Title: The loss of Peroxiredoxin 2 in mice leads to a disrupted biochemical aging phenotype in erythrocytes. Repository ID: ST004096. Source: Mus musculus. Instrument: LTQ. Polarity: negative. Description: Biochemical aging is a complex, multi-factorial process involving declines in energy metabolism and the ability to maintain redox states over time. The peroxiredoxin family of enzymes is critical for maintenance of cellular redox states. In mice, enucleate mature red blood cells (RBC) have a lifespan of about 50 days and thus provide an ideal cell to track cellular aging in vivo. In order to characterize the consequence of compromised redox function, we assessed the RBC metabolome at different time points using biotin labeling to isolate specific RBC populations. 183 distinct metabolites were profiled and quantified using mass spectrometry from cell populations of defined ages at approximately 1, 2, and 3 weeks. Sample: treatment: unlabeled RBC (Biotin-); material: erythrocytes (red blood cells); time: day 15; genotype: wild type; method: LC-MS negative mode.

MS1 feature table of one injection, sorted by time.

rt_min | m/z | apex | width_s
6.21 | 724.6 | 5.1e3 | 12
6.21 | 665.8 | 4.4e3 | 8
6.21 | 383.6 | 4.2e3 | 6
6.21 | 218.2 | 4.1e3 | 18
6.21 | 433.2 | 4.1e3 | 2
6.21 | 438.5 | 3.6e3 | 6
6.21 | 238.2 | 3.5e3 | 6
6.21 | 733.4 | 3.3e3 | 2
6.21 | 610.9 | 3.3e3 | 2
6.21 | 829.4 | 3.2e3 | 3
6.21 | 377.3 | 3.1e3 | 6
6.21 | 828.3 | 2.9e3 | 8
6.21 | 888.3 | 2.8e3 | 3
6.21 | 378.2 | 2.3e3 | 2
6.21 | 507.5 | 8.2e3 | 4
6.21 | 392.2 | 8.1e3 | 4
6.21 | 188.2 | 7.5e3 | 4
6.21 | 881.9 | 5.2e3 | 3
6.21 | 391.5 | 4.6e3 | 8
6.21 | 675.8 | 3.5e3 | 4
6.21 | 668.5 | 2.7e3 | 6
6.22 | 400.7 | 1.2e4 | 11
6.22 | 280.4 | 9.8e3 | 7
6.22 | 208.1 | 8.7e3 | 31
6.22 | 507.1 | 8.4e3 | 6
6.22 | 314.7 | 6.5e3 | 3
6.22 | 879.5 | 5.9e3 | 2
6.22 | 366.5 | 4.7e3 | 6
6.22 | 878.6 | 4.3e3 | 6
6.22 | 307.3 | 4.0e3 | 2
6.22 | 289.1 | 3.9e3 | 5
6.22 | 747.6 | 2.8e3 | 3
6.22 | 456.8 | 2.6e3 | 4
6.22 | 449.5 | 2.4e3 | 3
6.23 | 722.0 | 1.3e4 | 2
6.23 | 807.1 | 7.2e3 | 7
6.23 | 407.6 | 6.2e3 | 4
6.23 | 453.5 | 4.0e3 | 6
6.23 | 350.5 | 4.0e3 | 4
6.23 | 110.2 | 3.2e3 | 5
